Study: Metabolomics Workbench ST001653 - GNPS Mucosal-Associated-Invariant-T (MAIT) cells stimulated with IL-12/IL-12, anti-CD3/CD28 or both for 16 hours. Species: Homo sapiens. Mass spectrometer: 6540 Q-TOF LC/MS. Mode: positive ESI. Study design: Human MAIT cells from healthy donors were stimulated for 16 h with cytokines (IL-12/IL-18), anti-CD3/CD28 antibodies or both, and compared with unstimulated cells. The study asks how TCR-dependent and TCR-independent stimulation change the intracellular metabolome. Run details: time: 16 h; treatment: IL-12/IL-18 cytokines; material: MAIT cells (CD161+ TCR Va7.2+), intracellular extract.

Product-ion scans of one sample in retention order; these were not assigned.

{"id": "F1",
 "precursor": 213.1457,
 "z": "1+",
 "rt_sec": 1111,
 "ms2": {"93.9712": 18,"93.9839": 27,"100.0073": 68,"107.0828": 5,"136.0616": 28,"137.9651": 100,"138.0004": 8,"138.0186": 17,"138.0488": 4,"140.9135": 18,"140.9977": 73,"172.1909": 55,"192.8915": 8,"195.0689": 59}}

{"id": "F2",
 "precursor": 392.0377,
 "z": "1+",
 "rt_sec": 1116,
 "ms2": {"67.0540": 17,"80.9476": 57,"82.9449": 16,"113.0596": 18,"117.0877": 13,"121.0602": 32,"129.9847": 48,"145.1211": 24,"171.1372": 32,"204.9559": 32,"218.1208": 42,"226.0105": 13,"235.1285": 26,"241.0366": 16,"290.2416": 16,"303.9260": 31,"333.2058": 24,"335.2171": 53,"361.2339": 100,"362.2401": 34,"374.2384": 11,"376.2419": 18}}

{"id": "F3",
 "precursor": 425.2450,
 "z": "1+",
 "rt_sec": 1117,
 "ms2": {"90.9733": 4,"116.0789": 10,"123.0038": 8,"140.1427": 6,"168.0558": 5,"200.8938": 4,"220.9297": 5,"235.1516": 3,"243.0932": 4,"284.2324": 3,"295.1536": 4,"312.1252": 7,"312.8551": 5,"338.2725": 3,"352.2348": 11,"379.2905": 6,"380.2921": 3,"385.1268": 4,"393.2166": 8,"395.2362": 4,"411.1663": 6,"425.2436": 100}}

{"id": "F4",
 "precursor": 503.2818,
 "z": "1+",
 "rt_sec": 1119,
 "ms2": {"67.0147": 3,"73.0639": 5,"89.0586": 13,"101.0976": 3,"103.0378": 4,"117.0922": 3,"158.0937": 4,"168.0752": 4,"174.0821": 4,"189.1478": 4,"233.0663": 3,"389.8623": 6,"405.1898": 6,"431.8116": 3,"448.7426": 7,"469.2742": 5,"469.7813": 5,"470.2704": 4,"475.7743": 6,"476.2628": 4,"482.9417": 7,"503.2817": 100}}

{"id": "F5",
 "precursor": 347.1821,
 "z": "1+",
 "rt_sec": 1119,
 "ms2": {"80.9466": 6,"109.0980": 16,"121.0702": 4,"136.0588": 20,"141.0226": 11,"142.1342": 3,"145.1012": 27,"161.0375": 25,"161.0804": 2,"262.1158": 20,"268.0588": 28,"268.1584": 2,"273.1043": 9,"273.3045": 2,"285.2709": 2,"292.1210": 14,"293.0995": 31,"294.7964": 11,"347.1835": 100}}

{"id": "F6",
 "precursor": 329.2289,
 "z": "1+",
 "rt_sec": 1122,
 "ms2": {"85.1180": 6,"88.0748": 23,"111.0436": 65,"111.0681": 6,"118.1016": 5,"128.1512": 22,"132.9791": 10,"135.0466": 37,"174.0693": 100,"174.1261": 7,"183.1552": 10,"211.2700": 10,"226.2120": 77,"226.2764": 5,"235.8762": 32,"235.8908": 14,"246.8117": 3,"288.0759": 41,"294.1814": 16,"329.2252": 69}}

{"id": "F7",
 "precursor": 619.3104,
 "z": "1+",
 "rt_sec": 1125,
 "ms2": {"87.0424": 13,"101.0591": 10,"103.0720": 4,"114.8902": 8,"133.0811": 4,"178.1332": 3,"180.1019": 10,"187.0745": 6,"191.1377": 6,"194.1007": 8,"377.0691": 9,"379.8999": 3,"384.7065": 5,"480.2754": 5,"506.7949": 4,"529.5791": 3,"558.3351": 5,"572.3218": 6,"574.3691": 3,"586.3396": 7,"592.3470": 3,"619.3105": 100}}

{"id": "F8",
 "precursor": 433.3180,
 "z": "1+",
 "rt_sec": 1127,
 "ms2": {"83.0480": 7,"90.9753": 7,"123.0396": 11,"133.8702": 5,"168.0704": 5,"184.9689": 11,"206.0774": 7,"237.1017": 5,"239.1593": 5,"261.1395": 6,"263.1584": 5,"319.1187": 12,"319.1698": 4,"327.7925": 7,"335.1487": 8,"335.1776": 8,"344.1927": 5,"371.2148": 5,"373.2314": 10,"415.7720": 6,"423.3149": 4,"433.3183": 100}}

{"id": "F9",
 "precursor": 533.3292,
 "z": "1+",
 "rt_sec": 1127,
 "ms2": {"67.0151": 2,"80.9467": 5,"90.9749": 2,"101.0556": 2,"121.0986": 3,"171.1337": 1,"215.0858": 2,"221.1349": 1,"271.1513": 2,"283.1817": 1,"293.8370": 3,"317.1934": 3,"370.7833": 3,"387.8536": 1,"409.8460": 2,"421.8362": 1,"445.2872": 2,"461.2773": 2,"510.9455": 3,"511.2948": 2,"515.1716": 1,"533.3275": 100}}

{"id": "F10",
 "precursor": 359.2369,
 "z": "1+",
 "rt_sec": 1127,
 "ms2": {"90.9764": 15,"107.0847": 52,"116.0523": 62,"119.0450": 43,"120.0023": 49,"162.8420": 16,"175.0139": 25,"175.1103": 39,"184.2058": 21,"195.9975": 43,"207.8780": 39,"211.1463": 16,"226.9327": 15,"234.8269": 67,"253.0195": 28,"254.2458": 66,"275.3386": 20,"300.2896": 15,"315.1404": 30,"327.1872": 13,"329.2082": 39,"359.2356": 100}}

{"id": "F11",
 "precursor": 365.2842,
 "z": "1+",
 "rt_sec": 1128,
 "ms2": {"80.9478": 62,"83.0477": 64,"95.0879": 28,"126.0533": 46,"127.0544": 96,"196.9107": 67,"203.0604": 19,"255.0794": 31,"305.1345": 60,"306.1240": 18,"307.2737": 57,"308.2694": 36,"308.7953": 14,"309.6936": 20,"312.0910": 14,"321.1200": 93,"321.2597": 20,"332.2299": 30,"335.1805": 39,"335.2161": 100,"347.1655": 51,"348.2489": 42}}

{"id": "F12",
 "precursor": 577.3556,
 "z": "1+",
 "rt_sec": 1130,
 "ms2": {"87.0813": 4,"89.0600": 3,"214.9732": 2,"262.0471": 1,"288.9244": 4,"300.2839": 2,"325.7912": 1,"329.8434": 2,"395.2354": 2,"395.7856": 2,"402.8102": 2,"416.2373": 1,"421.2617": 1,"424.8041": 1,"464.7068": 1,"473.2652": 3,"481.1971": 1,"511.7195": 3,"513.9272": 1,"555.6653": 3,"555.9965": 2,"577.3550": 100}}

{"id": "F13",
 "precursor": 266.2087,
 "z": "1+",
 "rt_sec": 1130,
 "ms2": {"80.0576": 64,"93.0720": 33,"98.9817": 20,"120.9729": 100,"121.0319": 4,"121.1004": 50,"126.8920": 17,"126.9038": 7,"223.8687": 8,"266.2084": 13}}

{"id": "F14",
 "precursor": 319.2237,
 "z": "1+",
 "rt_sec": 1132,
 "ms2": {"80.9469": 9,"81.0307": 3,"82.9902": 3,"90.9756": 12,"95.0846": 11,"105.0685": 16,"173.8860": 2,"182.8364": 6,"245.0224": 4,"245.8168": 3,"249.1155": 18,"258.2671": 23,"319.2247": 100}}

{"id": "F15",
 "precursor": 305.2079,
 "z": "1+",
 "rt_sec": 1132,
 "ms2": {"119.0827": 100,"119.1224": 6,"129.9837": 44,"147.1424": 10,"147.8188": 31,"165.0536": 59,"194.8993": 13,"250.9947": 49,"266.2034": 21,"274.1053": 14}}

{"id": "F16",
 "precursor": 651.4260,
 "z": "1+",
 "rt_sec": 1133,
 "ms2": {"87.0816": 10,"101.0584": 5,"141.0911": 9,"158.9627": 7,"177.1125": 6,"226.9459": 6,"270.2788": 5,"291.1883": 5,"292.9131": 4,"324.8890": 4,"380.8865": 7,"388.9187": 9,"405.2256": 3,"405.8374": 4,"417.2336": 3,"537.7848": 4,"543.2659": 10,"616.3922": 4,"622.3741": 5,"633.3845": 5,"638.3596": 3,"651.4279": 100}}

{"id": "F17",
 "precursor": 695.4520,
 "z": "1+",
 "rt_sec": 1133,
 "ms2": {"97.0620": 4,"103.8751": 1,"202.1270": 3,"207.0981": 5,"208.1012": 4,"208.8859": 8,"288.9209": 4,"355.9013": 1,"420.1107": 7,"423.0082": 5,"424.8995": 5,"435.6858": 1,"494.2568": 1,"500.0996": 2,"537.8286": 2,"564.7653": 6,"590.1582": 2,"600.5961": 2,"660.8793": 5,"665.9797": 3,"667.3978": 2,"695.4514": 100}}

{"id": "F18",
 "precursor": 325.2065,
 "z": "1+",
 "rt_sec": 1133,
 "ms2": {"63.0556": 5,"64.9746": 30,"68.0178": 52,"86.0585": 42,"86.0975": 22,"90.0631": 34,"97.0632": 41,"97.0818": 9,"98.9825": 100,"99.0807": 8,"137.8338": 13,"177.0901": 20,"195.9938": 64,"196.0402": 5,"217.0720": 11,"225.1036": 35,"281.1680": 35,"294.1749": 38,"295.0114": 6,"300.0342": 8,"304.0588": 5,"322.3956": 4}}

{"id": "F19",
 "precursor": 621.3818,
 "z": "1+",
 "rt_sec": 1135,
 "ms2": {"89.0567": 2,"90.9750": 2,"143.0697": 3,"282.8968": 2,"289.3582": 1,"290.9155": 2,"348.8622": 2,"351.8941": 1,"411.8688": 2,"429.2555": 1,"460.0627": 1,"486.8657": 2,"487.1807": 1,"501.3704": 1,"506.7719": 1,"549.3053": 1,"553.7313": 2,"563.3736": 1,"579.8264": 2,"593.3533": 1,"599.6786": 2,"621.3812": 100}}

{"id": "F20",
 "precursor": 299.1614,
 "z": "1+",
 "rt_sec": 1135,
 "ms2": {"82.0709": 16,"85.1022": 11,"89.0596": 15,"90.9751": 20,"91.0134": 2,"95.8736": 9,"140.1456": 16,"141.1259": 14,"173.0782": 3,"176.2258": 5,"210.1006": 26,"210.1506": 1,"251.0636": 2,"282.2795": 43,"282.3430": 3,"285.0142": 5,"288.6943": 13,"299.1579": 100}}

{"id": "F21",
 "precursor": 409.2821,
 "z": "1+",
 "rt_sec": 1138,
 "ms2": {"80.9473": 13,"103.0753": 14,"123.0395": 17,"142.0241": 42,"143.0340": 11,"193.0856": 7,"203.0982": 11,"208.1240": 7,"226.1690": 8,"234.9292": 11,"292.2635": 12,"304.1086": 9,"307.2293": 6,"320.2276": 11,"326.7996": 6,"351.2777": 40,"353.2824": 22,"377.2203": 10,"380.1567": 25,"381.7447": 7,"399.1906": 7,"409.2839": 100}}

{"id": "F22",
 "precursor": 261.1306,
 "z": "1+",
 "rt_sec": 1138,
 "ms2": {"116.8470": 2,"116.8609": 1,"169.1329": 3,"179.0900": 5,"187.8943": 1,"255.2539": 1,"261.1299": 100}}

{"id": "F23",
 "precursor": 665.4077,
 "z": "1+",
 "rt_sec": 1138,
 "ms2": {"83.0865": 3,"133.0857": 2,"197.1116": 2,"228.1276": 2,"266.9110": 2,"288.9153": 6,"309.1624": 3,"327.9242": 4,"396.1449": 2,"400.8687": 1,"410.9686": 4,"422.2201": 2,"431.2995": 5,"437.2252": 2,"459.2484": 2,"525.2705": 3,"530.7831": 3,"620.0266": 1,"630.8849": 1,"636.3767": 4,"663.6728": 1,"665.4074": 100}}

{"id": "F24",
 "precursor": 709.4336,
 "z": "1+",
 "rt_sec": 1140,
 "ms2": {"153.0930": 5,"226.9498": 2,"311.1225": 3,"322.2658": 8,"391.2002": 4,"411.2750": 2,"460.7162": 6,"505.7548": 2,"505.8563": 5,"505.9874": 2,"507.8028": 2,"508.8217": 4,"508.8562": 4,"536.3376": 2,"557.1567": 4,"604.3416": 4,"610.6226": 2,"610.9182": 5,"635.3799": 6,"636.5926": 5,"675.4117": 5,"709.4340": 100}}

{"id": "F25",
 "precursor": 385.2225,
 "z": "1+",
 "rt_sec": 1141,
 "ms2": {"157.0740": 34,"184.8877": 12,"198.1222": 15,"199.1674": 23,"210.9110": 45,"212.1252": 8,"225.0827": 17,"250.9174": 11,"299.2409": 11,"299.2606": 9,"316.3294": 7,"325.1763": 9,"328.1007": 10,"341.1913": 39,"342.1899": 17,"353.2224": 13,"353.2411": 8,"369.2389": 34,"374.9058": 6,"381.9429": 6,"382.8835": 7,"385.2188": 100}}

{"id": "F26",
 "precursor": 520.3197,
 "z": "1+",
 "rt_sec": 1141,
 "ms2": {"83.0491": 6,"103.0368": 3,"130.9920": 3,"145.1178": 4,"164.0761": 6,"205.1051": 5,"251.1264": 3,"363.2118": 5,"371.2198": 6,"375.1983": 3,"394.8289": 3,"419.8782": 3,"446.7887": 3,"477.0569": 4,"486.2644": 3,"486.9592": 5,"488.2828": 4,"491.2977": 5,"500.9624": 3,"501.3001": 6,"512.9504": 7,"520.3196": 100}}

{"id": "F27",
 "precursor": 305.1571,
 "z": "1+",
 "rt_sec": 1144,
 "ms2": {"90.9791": 2,"107.0863": 5,"147.0285": 2,"147.1183": 4,"170.8649": 5,"180.8671": 4,"199.1674": 2,"215.1383": 5,"275.1587": 6,"305.1577": 100}}

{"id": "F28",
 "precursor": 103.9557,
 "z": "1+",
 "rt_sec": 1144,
 "ms2": {"60.0790": 100,"60.0992": 10,"60.1102": 6,"63.7428": 16,"73.4560": 37,"86.4420": 30,"87.3662": 19,"91.6980": 26}}

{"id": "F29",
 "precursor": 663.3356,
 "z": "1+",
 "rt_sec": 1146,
 "ms2": {"89.0595": 3,"125.0577": 3,"133.0879": 4,"205.1076": 5,"236.1546": 3,"277.1276": 2,"309.1925": 2,"333.2748": 2,"334.2123": 4,"460.7923": 2,"476.3006": 5,"509.6663": 2,"520.1539": 2,"527.6829": 4,"543.3822": 4,"549.7335": 4,"604.4300": 1,"630.3815": 5,"630.8892": 6,"640.3577": 3,"646.0251": 3,"663.3365": 100}}

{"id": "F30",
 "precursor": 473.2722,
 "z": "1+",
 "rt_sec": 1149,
 "ms2": {"64.9776": 3,"73.0257": 5,"85.0607": 2,"89.0601": 8,"90.9756": 3,"107.9693": 3,"135.0414": 3,"145.1216": 3,"151.0841": 2,"155.0692": 2,"164.9280": 3,"212.2382": 2,"229.1396": 2,"259.1630": 2,"274.1609": 3,"309.1729": 5,"415.2611": 4,"432.2454": 4,"433.2533": 4,"446.2590": 7,"466.1850": 2,"473.2702": 100}}

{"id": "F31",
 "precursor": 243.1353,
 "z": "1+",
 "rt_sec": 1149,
 "ms2": {"72.0902": 60,"84.9605": 59,"86.0957": 52,"116.1036": 13,"142.1608": 100,"157.1614": 12,"166.0527": 7,"170.9228": 15,"171.0636": 10,"243.1328": 60}}

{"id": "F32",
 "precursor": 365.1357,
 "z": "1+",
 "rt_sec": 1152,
 "ms2": {"69.0322": 19,"81.0688": 10,"90.9758": 15,"126.0522": 65,"144.1369": 5,"195.0647": 13,"197.1818": 4,"199.1690": 94,"200.1779": 13,"227.2207": 13,"237.1650": 8,"240.2319": 16,"245.1043": 18,"262.2094": 30,"263.2095": 11,"294.1649": 21,"298.9760": 9,"307.2714": 15,"321.1194": 6,"321.1746": 14,"335.2156": 7,"365.1339": 100}}

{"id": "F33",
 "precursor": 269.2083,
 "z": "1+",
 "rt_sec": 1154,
 "ms2": {"84.0818": 52,"85.9951": 71,"86.0411": 6,"100.9883": 27,"103.0728": 56,"105.0028": 16,"106.0037": 16,"106.0877": 13,"133.9839": 42,"138.9853": 56,"139.0199": 8,"184.1995": 19,"184.8915": 5,"194.8763": 17,"226.2160": 6,"253.1938": 63,"253.2790": 4,"269.2050": 100}}

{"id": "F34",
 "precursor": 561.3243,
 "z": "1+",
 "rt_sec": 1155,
 "ms2": {"69.0334": 4,"73.0280": 2,"96.9206": 2,"127.0745": 31,"128.0766": 4,"133.0846": 3,"177.1102": 2,"220.9312": 2,"246.8610": 2,"288.9230": 2,"347.1610": 2,"361.2005": 2,"376.2001": 3,"435.1487": 3,"475.1827": 9,"476.1755": 2,"497.2940": 2,"509.2609": 2,"511.2549": 3,"527.3243": 2,"542.8004": 3,"561.3234": 100}}

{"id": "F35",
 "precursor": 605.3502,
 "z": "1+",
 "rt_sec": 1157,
 "ms2": {"73.0634": 1,"136.0468": 1,"189.1479": 1,"218.9159": 1,"270.1065": 1,"336.8262": 1,"336.8445": 1,"350.8874": 1,"351.7600": 1,"380.8385": 1,"392.2245": 2,"402.1922": 1,"423.2297": 1,"433.2352": 1,"468.9304": 1,"469.7379": 1,"469.8781": 1,"506.2620": 1,"583.3203": 1,"584.0050": 1,"592.6837": 1,"605.3494": 100}}

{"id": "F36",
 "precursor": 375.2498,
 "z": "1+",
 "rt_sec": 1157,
 "ms2": {"87.0412": 39,"87.0829": 3,"115.0046": 24,"158.9629": 31,"170.9910": 7,"231.0320": 3,"242.8700": 58,"242.9109": 8,"248.9622": 3,"249.9090": 31,"251.8424": 32,"283.2926": 6,"289.8732": 12,"290.1766": 13,"301.1763": 3,"312.3187": 11,"314.3035": 29,"331.1844": 20,"347.1654": 5,"357.9978": 9,"359.1732": 6,"375.2509": 100}}

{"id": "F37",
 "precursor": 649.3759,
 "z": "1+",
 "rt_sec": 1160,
 "ms2": {"89.0591": 4,"205.1572": 1,"265.1057": 2,"310.9238": 2,"384.0998": 1,"387.1911": 1,"393.2010": 2,"444.8570": 1,"503.3102": 2,"512.8807": 2,"530.8661": 2,"549.9165": 2,"560.2831": 2,"570.3289": 2,"583.2992": 2,"615.3777": 3,"615.8867": 4,"618.3182": 2,"622.3426": 2,"622.4772": 1,"630.3464": 2,"649.3758": 100}}

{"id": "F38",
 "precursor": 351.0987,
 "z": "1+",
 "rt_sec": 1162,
 "ms2": {"80.0226": 25,"80.9469": 100,"80.9730": 7,"80.9840": 5,"89.0572": 22,"91.0598": 6,"97.0626": 9,"129.9851": 37,"133.0332": 41,"133.0674": 3,"151.0058": 51,"151.0551": 3,"158.9607": 24,"173.0916": 54,"275.1584": 20,"308.1515": 6}}

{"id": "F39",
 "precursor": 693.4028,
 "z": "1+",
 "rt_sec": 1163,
 "ms2": {"80.9473": 3,"95.0853": 3,"146.1235": 2,"226.9953": 2,"267.1461": 1,"305.1320": 2,"324.1869": 2,"338.2351": 2,"345.1978": 2,"362.9211": 5,"438.1808": 2,"476.2459": 2,"576.6740": 3,"640.3360": 3,"642.3458": 2,"659.9095": 6,"671.3493": 1,"672.3573": 2,"672.7247": 4,"673.9601": 3,"690.4044": 2,"693.4008": 100}}

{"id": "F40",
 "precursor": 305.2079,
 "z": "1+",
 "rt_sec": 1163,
 "ms2": {"82.9443": 25,"90.9741": 14,"93.0308": 8,"172.1129": 9,"173.1359": 5,"175.1437": 25,"178.0732": 24,"182.8561": 29,"255.1729": 25,"305.2073": 100}}

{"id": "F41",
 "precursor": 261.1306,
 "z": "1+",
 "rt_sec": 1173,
 "ms2": {"66.9770": 3,"78.0458": 7,"90.9763": 7,"111.0106": 25,"117.0009": 23,"118.0047": 3,"161.0970": 6,"161.1219": 1,"217.0540": 4,"218.0561": 8,"218.0956": 1,"244.1648": 6,"261.1304": 100}}

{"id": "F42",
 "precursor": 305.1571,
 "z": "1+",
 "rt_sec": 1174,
 "ms2": {"80.9476": 10,"80.9868": 1,"85.0996": 5,"85.9955": 3,"86.0055": 2,"89.0588": 1,"150.9206": 3,"166.8720": 3,"275.1624": 1,"289.0692": 1,"305.1557": 100}}

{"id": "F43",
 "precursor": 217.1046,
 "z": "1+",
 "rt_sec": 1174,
 "ms2": {"80.9489": 12,"91.1211": 3,"111.0107": 99,"111.0570": 8,"130.0859": 66,"132.0433": 80,"132.0912": 6,"161.1297": 100,"161.1864": 8,"173.9841": 60,"193.0997": 29,"217.1015": 77}}

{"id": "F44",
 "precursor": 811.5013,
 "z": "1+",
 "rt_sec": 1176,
 "ms2": {"89.0592": 4,"249.1586": 1,"265.1379": 1,"333.1625": 1,"362.9219": 2,"471.9241": 1,"472.8199": 1,"524.0280": 1,"547.1508": 1,"619.7021": 1,"622.8464": 1,"627.5211": 3,"654.0035": 1,"668.7377": 1,"685.6755": 1,"705.4310": 1,"722.7784": 1,"725.0098": 1,"743.4031": 1,"778.4812": 1,"807.0547": 1,"811.5008": 100}}

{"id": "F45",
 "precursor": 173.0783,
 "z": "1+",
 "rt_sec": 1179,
 "ms2": {"69.9707": 17,"82.9503": 51,"82.9602": 21,"88.9931": 16,"97.9682": 76,"98.0234": 6,"123.1382": 72,"157.9865": 100}}

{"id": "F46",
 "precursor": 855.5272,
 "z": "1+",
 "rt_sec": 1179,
 "ms2": {"71.9019": 2,"89.0582": 5,"200.9513": 2,"226.9397": 4,"270.8542": 6,"390.7735": 5,"430.9140": 3,"502.8070": 2,"526.7499": 5,"532.7654": 2,"540.6398": 2,"563.3160": 1,"576.2357": 1,"597.1136": 1,"612.8106": 1,"656.7363": 1,"662.3056": 1,"678.7792": 2,"715.5586": 2,"722.0914": 2,"789.4326": 1,"855.5269": 100}}

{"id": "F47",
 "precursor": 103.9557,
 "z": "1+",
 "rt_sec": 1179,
 "ms2": {"66.0455": 100,"66.0745": 6,"77.0399": 65}}

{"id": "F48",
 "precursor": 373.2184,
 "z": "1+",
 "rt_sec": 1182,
 "ms2": {"60.0445": 29,"90.9780": 14,"92.0592": 44,"125.0935": 65,"125.1456": 4,"150.1136": 100,"165.1237": 19,"169.0831": 42,"173.0444": 13,"193.0859": 9,"205.7788": 9,"261.1463": 16,"292.1840": 4,"297.1547": 44,"299.2681": 48,"315.9419": 6,"326.3369": 17,"343.2233": 58,"356.7671": 5,"373.2219": 95}}

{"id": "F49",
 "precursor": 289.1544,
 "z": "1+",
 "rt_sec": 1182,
 "ms2": {"74.0570": 37,"74.0735": 8,"89.0590": 41,"91.9794": 35,"129.8792": 72,"131.0873": 65,"139.9692": 9,"144.9278": 60,"197.8561": 9,"262.1297": 23,"289.1521": 100}}

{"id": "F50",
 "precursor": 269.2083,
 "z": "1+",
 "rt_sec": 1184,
 "ms2": {"70.0432": 38,"70.0872": 3,"71.0838": 60,"81.0994": 4,"84.9586": 18,"85.0671": 24,"85.0984": 2,"91.9788": 16,"104.0696": 16,"123.1151": 42,"123.1471": 2,"137.1281": 23,"166.0801": 33,"212.0999": 11,"216.0204": 4,"227.2263": 2,"237.0995": 48,"237.1551": 2,"266.8818": 3,"269.2071": 100}}

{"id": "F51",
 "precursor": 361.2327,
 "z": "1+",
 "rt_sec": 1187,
 "ms2": {"68.0215": 5,"80.9466": 2,"84.0810": 2,"90.9769": 11,"91.0697": 1,"95.0843": 1,"116.0519": 2,"136.0595": 2,"140.9991": 2,"159.8917": 5,"181.0813": 4,"200.8430": 1,"204.9265": 2,"221.0417": 2,"235.0224": 3,"236.1586": 1,"239.1201": 1,"249.1094": 8,"262.0464": 1,"331.2962": 2,"333.1599": 1,"361.2333": 100}}

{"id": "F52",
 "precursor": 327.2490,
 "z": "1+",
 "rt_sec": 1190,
 "ms2": {"69.0685": 11,"83.0475": 13,"121.0637": 23,"121.1243": 1,"135.1142": 3,"139.9732": 3,"146.9103": 5,"155.0173": 11,"164.1157": 16,"166.8717": 2,"175.0307": 16,"197.1114": 14,"257.7888": 9,"284.3461": 2,"289.7941": 2,"310.1997": 6,"327.2501": 100}}

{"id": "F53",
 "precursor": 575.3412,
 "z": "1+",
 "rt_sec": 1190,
 "ms2": {"62.9803": 7,"81.0319": 10,"89.0586": 18,"101.0579": 6,"103.0739": 17,"145.1217": 17,"196.1473": 5,"199.0905": 7,"216.9239": 7,"288.9202": 7,"383.7435": 7,"423.8420": 8,"496.2761": 5,"503.3119": 5,"516.3274": 6,"529.9774": 8,"534.3173": 10,"535.6426": 9,"545.3022": 10,"554.6630": 10,"560.8240": 6,"575.3404": 100}}

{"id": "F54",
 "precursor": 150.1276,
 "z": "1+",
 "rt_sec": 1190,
 "ms2": {"66.0180": 81,"66.0406": 9,"66.0547": 5,"69.9838": 91,"70.0668": 4,"98.1268": 19,"107.0743": 12,"135.1048": 86,"135.1564": 4,"150.1306": 100}}

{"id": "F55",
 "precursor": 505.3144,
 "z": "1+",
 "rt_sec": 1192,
 "ms2": {"67.0151": 3,"81.0300": 3,"82.9433": 4,"89.0600": 6,"115.0744": 6,"134.0871": 6,"143.1061": 5,"205.1022": 3,"212.2327": 3,"237.2191": 3,"245.0158": 3,"285.1688": 4,"311.1226": 3,"312.8920": 4,"332.9769": 3,"335.1795": 5,"449.2599": 3,"487.2867": 4,"487.5356": 8,"491.2771": 4,"495.2907": 5,"505.3150": 100}}

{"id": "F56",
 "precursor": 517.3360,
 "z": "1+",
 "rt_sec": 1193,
 "ms2": {"67.0152": 6,"73.0283": 3,"89.0587": 9,"103.0732": 5,"151.0331": 3,"177.1067": 5,"191.1247": 3,"205.1428": 4,"213.9381": 3,"231.1184": 4,"264.2662": 3,"274.1757": 5,"327.2526": 4,"401.7328": 4,"481.9334": 6,"483.2901": 5,"489.9201": 4,"490.2970": 4,"502.2910": 8,"502.5466": 7,"508.2825": 4,"517.3339": 100}}

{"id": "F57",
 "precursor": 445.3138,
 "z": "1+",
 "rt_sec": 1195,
 "ms2": {"67.0152": 1,"73.0268": 2,"89.0587": 2,"90.9760": 1,"106.9491": 2,"111.0135": 1,"126.0513": 1,"133.0869": 1,"145.0217": 2,"148.0827": 2,"174.0120": 2,"176.0991": 1,"191.1287": 2,"310.8326": 1,"316.1830": 3,"318.1883": 1,"386.2322": 1,"390.0738": 1,"413.2863": 1,"445.3130": 100}}

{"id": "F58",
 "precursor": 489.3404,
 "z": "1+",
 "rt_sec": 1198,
 "ms2": {"71.0495": 3,"73.0290": 2,"87.0433": 2,"89.0597": 3,"90.9759": 3,"122.0684": 4,"133.0844": 2,"165.0915": 1,"166.0925": 2,"216.9213": 3,"233.0687": 1,"277.2140": 2,"278.2138": 2,"363.3339": 2,"404.7922": 1,"431.2749": 2,"431.3001": 2,"432.2812": 2,"457.3301": 3,"469.7731": 2,"473.3279": 3,"489.3383": 100}}

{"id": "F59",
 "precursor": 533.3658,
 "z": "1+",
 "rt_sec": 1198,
 "ms2": {"60.0537": 2,"73.0281": 3,"89.0595": 6,"97.0980": 2,"105.0887": 3,"117.0892": 2,"132.0729": 2,"133.0851": 6,"149.1296": 3,"166.0925": 3,"209.1147": 3,"280.1204": 2,"395.2244": 3,"412.7177": 3,"480.5282": 2,"505.2851": 2,"510.9717": 3,"515.3158": 5,"516.3622": 2,"517.0523": 3,"524.5200": 4,"533.3643": 100}}

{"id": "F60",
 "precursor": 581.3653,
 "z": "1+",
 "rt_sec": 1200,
 "ms2": {"67.0152": 2,"80.9465": 1,"83.0842": 1,"147.1002": 1,"166.0882": 1,"177.1135": 1,"234.1556": 1,"311.1194": 1,"379.1141": 1,"379.7190": 1,"433.2387": 1,"509.9705": 1,"527.8124": 1,"534.3165": 1,"546.3156": 1,"548.9673": 1,"554.9983": 1,"560.0135": 1,"563.6641": 1,"564.3275": 2,"564.5854": 1,"581.3644": 100}}

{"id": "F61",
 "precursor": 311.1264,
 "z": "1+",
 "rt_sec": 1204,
 "ms2": {"60.0795": 9,"61.0780": 15,"94.0382": 8,"97.1007": 20,"123.0405": 9,"123.0546": 10,"142.9388": 100,"144.9328": 8,"145.1195": 3,"152.0693": 9,"159.0790": 4,"161.1335": 7,"166.0846": 16,"203.0745": 12,"210.8763": 11,"311.1308": 28}}

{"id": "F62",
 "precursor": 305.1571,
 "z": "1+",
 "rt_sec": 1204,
 "ms2": {"81.0701": 6,"89.0612": 8,"89.0812": 1,"89.1018": 1,"90.9767": 8,"91.0197": 1,"106.0628": 1,"114.9938": 2,"122.9055": 1,"138.9143": 7,"151.1003": 5,"165.0909": 4,"212.7958": 1,"249.1788": 6,"305.1562": 100}}

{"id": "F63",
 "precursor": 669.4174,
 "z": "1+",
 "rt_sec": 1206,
 "ms2": {"80.9474": 1,"87.0428": 1,"112.0471": 1,"151.0830": 2,"205.1457": 1,"209.1073": 1,"245.1547": 1,"311.1268": 1,"311.1895": 1,"462.2241": 1,"535.7308": 1,"573.6631": 1,"574.3515": 1,"586.0847": 1,"636.3801": 2,"636.8839": 2,"637.3710": 1,"637.6195": 1,"637.8744": 1,"646.3744": 1,"648.0639": 1,"669.4169": 100}}
